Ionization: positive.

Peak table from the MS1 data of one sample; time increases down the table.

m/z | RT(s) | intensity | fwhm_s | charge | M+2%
851.734 | 247 | 2.9e3 | 3 | - | -
989.512 | 247 | 1.4e4 | 3 | 3 | -
255.945 | 247 | 1.4e4 | 2 | - | -
989.342 | 247 | 8.9e3 | 3 | 3 | -
848.440 | 247 | 6.5e3 | 3 | - | -
995.839 | 247 | 6.2e3 | 3 | 3 | -
848.586 | 247 | 5.6e3 | 3 | - | -
995.668 | 247 | 4.7e3 | 3 | 3 | -
853.719 | 247 | 4.7e3 | 3 | - | -
848.729 | 247 | 3.8e3 | 3 | - | -
989.181 | 247 | 3.0e3 | 2 | - | -
848.299 | 247 | 5.0e3 | 3 | - | -
851.586 | 247 | 3.3e3 | 3 | - | -
993.174 | 247 | 2.9e3 | 3 | 3 | -
854.147 | 247 | 2.9e3 | 2 | - | -
853.862 | 248 | 4.3e3 | 3 | - | -
296.117 | 248 | 4.2e3 | 2 | - | -
758.572 | 248 | 3.5e3 | 1 | - | -
848.159 | 248 | 3.0e3 | 3 | - | -
299.112 | 248 | 7.5e3 | 3 | - | -
703.578 | 248 | 3.2e3 | 6 | - | -
282.907 | 250 | 3.3e3 | 6 | - | -
375.233 | 250 | 3.2e3 | 2 | - | -
368.240 | 250 | 2.9e3 | 2 | - | -
355.264 | 251 | 3.9e3 | 2 | - | -
255.945 | 251 | 1.4e4 | 3 | - | -
282.903 | 252 | 3.6e3 | 4 | - | -
213.146 | 252 | 3.2e3 | 3 | - | -
471.183 | 253 | 1.4e4 | 2 | 1 | -
261.110 | 253 | 6.3e3 | 2 | - | -
357.136 | 253 | 3.6e3 | 4 | - | -
257.975 | 254 | 4.7e3 | 5 | - | -
255.942 | 254 | 1.5e4 | 11 | - | -
307.178 | 255 | 7.9e3 | 2 | 1 | -
314.135 | 256 | 5.3e3 | 3 | - | -
118.064 | 256 | 7.3e3 | 25 | - | -
247.244 | 256 | 1.8e4 | 3 | - | -
479.141 | 256 | 1.5e4 | 3 | 1 | 100
290.074 | 256 | 7.8e3 | 3 | - | -
851.868 | 256 | 4.0e3 | 3 | - | -
292.073 | 256 | 3.6e3 | 3 | - | -
929.129 | 257 | 5.3e3 | 3 | - | -
929.400 | 257 | 3.0e3 | 4 | - | -
929.312 | 257 | 4.0e3 | 4 | - | -
202.215 | 258 | 5.4e3 | 2 | - | -
118.064 | 260 | 7.7e3 | 2 | - | -
199.182 | 261 | 1.7e4 | 3 | 1 | -
262.236 | 261 | 6.2e3 | 2 | - | -
851.788 | 262 | 3.1e3 | 4 | - | -
257.975 | 262 | 5.1e3 | 42 | - | -
282.907 | 263 | 3.7e3 | 11 | - | -
245.138 | 263 | 7.4e3 | 3 | - | -
163.075 | 264 | 4.2e3 | 3 | - | -
226.215 | 264 | 3.2e3 | 2 | - | -
323.081 | 264 | 3.2e3 | 3 | - | -
244.229 | 264 | 3.0e3 | 2 | - | -
703.573 | 264 | 2.8e3 | 26 | - | -
246.151 | 264 | 1.9e4 | 4 | 1 | -
585.269 | 264 | 3.1e3 | 2 | - | -
256.954 | 265 | 2.9e3 | 21 | - | -
255.945 | 265 | 1.7e4 | 17 | - | -
210.185 | 265 | 3.2e3 | 3 | - | -
239.966 | 267 | 9.8e3 | 28 | - | -
282.903 | 270 | 4.0e3 | 11 | - | -
192.137 | 270 | 3.4e3 | 3 | - | -
280.099 | 271 | 9.4e3 | 2 | - | -
231.908 | 271 | 7.3e3 | 250 | - | -
100.113 | 271 | 3.5e3 | 2 | - | -
181.121 | 272 | 2.9e3 | 3 | - | -
557.217 | 273 | 3.9e3 | 3 | 1 | -
287.173 | 276 | 1.2e4 | 2 | 1 | -
265.190 | 276 | 4.0e3 | 3 | - | -
260.925 | 277 | 3.1e3 | 42 | - | -
367.135 | 277 | 9.2e3 | 3 | 1 | -
256.954 | 278 | 3.3e3 | 14 | - | -
250.174 | 278 | 7.8e3 | 3 | 1 | -
301.076 | 280 | 3.8e3 | 48 | - | -
362.192 | 280 | 4.9e3 | 3 | - | -
82.014 | 281 | 3.6e3 | 26 | - | -
255.942 | 281 | 1.7e4 | 35 | - | -
282.907 | 281 | 4.0e3 | 11 | - | -
271.184 | 282 | 9.7e3 | 3 | - | -
225.195 | 283 | 1.4e4 | 3 | - | -
344.212 | 283 | 4.7e3 | 3 | 1 | -
256.951 | 283 | 3.3e3 | 2 | - | -
308.125 | 284 | 6.1e3 | 3 | 1 | -
583.256 | 284 | 3.1e3 | 3 | 1 | -
260.166 | 287 | 4.9e3 | 4 | - | -
359.290 | 287 | 7.2e3 | 2 | 1 | -
219.896 | 289 | 4.4e3 | 119 | - | -
90.526 | 289 | 4.1e3 | 157 | - | -
239.966 | 290 | 9.9e3 | 31 | - | -
355.261 | 290 | 4.7e3 | 3 | 1 | -
353.156 | 290 | 3.1e3 | 2 | - | -
633.253 | 290 | 3.9e3 | 3 | 1 | -
218.151 | 290 | 4.2e3 | 161 | - | -
282.907 | 291 | 4.5e3 | 12 | - | -
232.927 | 291 | 8.7e3 | 262 | - | -
761.586 | 291 | 3.0e3 | 29 | - | -
309.131 | 291 | 6.2e3 | 3 | 1 | -
176.971 | 292 | 3.3e3 | 170 | - | -
255.157 | 292 | 4.4e3 | 3 | - | -
256.954 | 292 | 3.5e3 | 15 | - | -
158.961 | 293 | 8.8e3 | 170 | - | -
282.903 | 293 | 4.0e3 | 6 | - | -
350.134 | 293 | 3.8e3 | 3 | - | -
171.992 | 294 | 4.0e3 | 222 | - | -
90.506 | 294 | 3.8e3 | 3 | - | -
171.139 | 294 | 3.5e3 | 2 | - | -
491.237 | 295 | 3.8e3 | 3 | 1 | -
255.945 | 296 | 1.6e4 | 3 | - | -
230.246 | 296 | 2.0e4 | 3 | 1 | -
318.298 | 297 | 4.0e3 | 3 | - | -
288.291 | 297 | 4.2e3 | 3 | - | -
357.083 | 298 | 5.2e3 | 4 | 2 | -
344.219 | 298 | 4.2e3 | 2 | - | -
614.181 | 298 | 1.9e4 | 3 | 1 | -
700.130 | 298 | 9.4e3 | 3 | 1 | 12
615.180 | 298 | 5.9e3 | 3 | - | -
348.078 | 298 | 5.0e3 | 4 | 2 | -
90.507 | 298 | 4.5e3 | 5 | - | -
336.572 | 298 | 2.8e3 | 4 | 2 | -
684.163 | 299 | 7.0e3 | 3 | 1 | -
245.080 | 299 | 4.1e3 | 4 | - | -
82.016 | 299 | 3.3e3 | 4 | - | -
288.287 | 299 | 6.4e3 | 2 | - | -
358.227 | 299 | 3.9e3 | 3 | - | -
385.304 | 300 | 8.4e3 | 3 | 1 | -
101.951 | 301 | 6.7e3 | 1 | - | -
280.098 | 301 | 6.4e3 | 3 | - | -
216.950 | 301 | 3.0e3 | 101 | - | -
167.012 | 301 | 1.9e4 | 261 | - | -
239.966 | 301 | 9.9e3 | 31 | - | -
255.945 | 301 | 1.9e4 | 53 | - | -
703.573 | 302 | 3.0e3 | 11 | - | -
272.936 | 303 | 8.7e3 | 4 | - | -
272.257 | 303 | 5.9e3 | 3 | - | -
82.015 | 303 | 3.5e3 | 58 | - | -
260.238 | 303 | 3.2e3 | 3 | - | -
257.979 | 304 | 4.6e3 | 32 | - | -
200.237 | 305 | 1.3e4 | 3 | 1 | -
282.907 | 305 | 4.0e3 | 6 | - | -
215.158 | 306 | 1.2e4 | 3 | - | -
443.233 | 306 | 7.0e3 | 3 | 1 | -
491.229 | 306 | 6.0e3 | 2 | 1 | 52
318.106 | 307 | 4.4e3 | 3 | - | -
535.205 | 307 | 3.2e3 | 2 | 1 | 94
236.999 | 307 | 3.1e3 | 10 | - | -
272.936 | 307 | 8.6e3 | 3 | - | -
239.966 | 308 | 1.1e4 | 12 | 1 | -
184.002 | 308 | 1.1e4 | 250 | - | -
208.943 | 308 | 4.8e3 | 166 | - | -
272.933 | 309 | 8.9e3 | 18 | - | -
126.989 | 309 | 4.2e3 | 308 | - | -
219.899 | 309 | 4.0e3 | 3 | - | -
475.241 | 309 | 3.0e3 | 3 | 1 | -
350.987 | 310 | 4.3e3 | 4 | - | -
348.990 | 310 | 4.5e3 | 4 | - | -
348.213 | 310 | 4.4e3 | 3 | - | -
327.008 | 310 | 3.3e3 | 3 | - | -
214.252 | 311 | 1.1e4 | 3 | 1 | -
328.140 | 311 | 9.3e3 | 3 | 1 | 10
790.555 | 311 | 2.8e3 | 22 | - | -
260.925 | 312 | 3.4e3 | 81 | - | -
399.770 | 312 | 3.1e3 | 26 | - | -
256.299 | 312 | 6.9e3 | 3 | - | -
288.291 | 313 | 3.2e3 | 3 | - | -
228.270 | 314 | 1.7e4 | 3 | 1 | -
230.249 | 314 | 2.1e4 | 3 | 1 | -
129.979 | 314 | 3.2e3 | 132 | - | -
282.903 | 315 | 4.3e3 | 8 | - | -
239.969 | 316 | 1.1e4 | 7 | - | -
238.216 | 316 | 4.9e3 | 3 | - | -
256.954 | 317 | 3.7e3 | 77 | - | -
703.578 | 319 | 2.9e3 | 5 | - | -
174.128 | 320 | 5.2e3 | 3 | 1 | -
282.903 | 320 | 4.4e3 | 4 | - | -
280.263 | 320 | 2.9e3 | 3 | - | -
209.190 | 321 | 4.1e3 | 6 | 1 | -
168.028 | 321 | 3.0e3 | 4 | - | -
413.154 | 321 | 1.7e4 | 3 | 1 | -
771.373 | 321 | 3.9e3 | 2 | - | -
790.556 | 321 | 3.0e3 | 10 | 1 | -
282.907 | 322 | 4.3e3 | 2 | - | -
324.237 | 322 | 3.5e3 | 3 | 1 | -
167.549 | 322 | 3.2e3 | 299 | - | -
219.896 | 322 | 4.0e3 | 5 | - | -
703.571 | 323 | 2.9e3 | 3 | - | -
154.004 | 323 | 2.8e3 | 46 | - | -
239.966 | 325 | 1.0e4 | 7 | - | -
453.171 | 325 | 5.8e3 | 6 | 1 | -
437.193 | 325 | 1.8e4 | 3 | 1 | 5
415.211 | 325 | 6.0e3 | 3 | 1 | -
514.318 | 325 | 4.5e3 | 3 | 1 | -
362.173 | 327 | 5.5e3 | 3 | 1 | -
159.077 | 327 | 5.0e3 | 3 | - | -
482.324 | 327 | 4.0e3 | 3 | 1 | -
521.217 | 327 | 3.4e3 | 3 | - | -
459.465 | 327 | 2.2e4 | 2 | - | -
325.138 | 327 | 6.2e3 | 3 | - | -
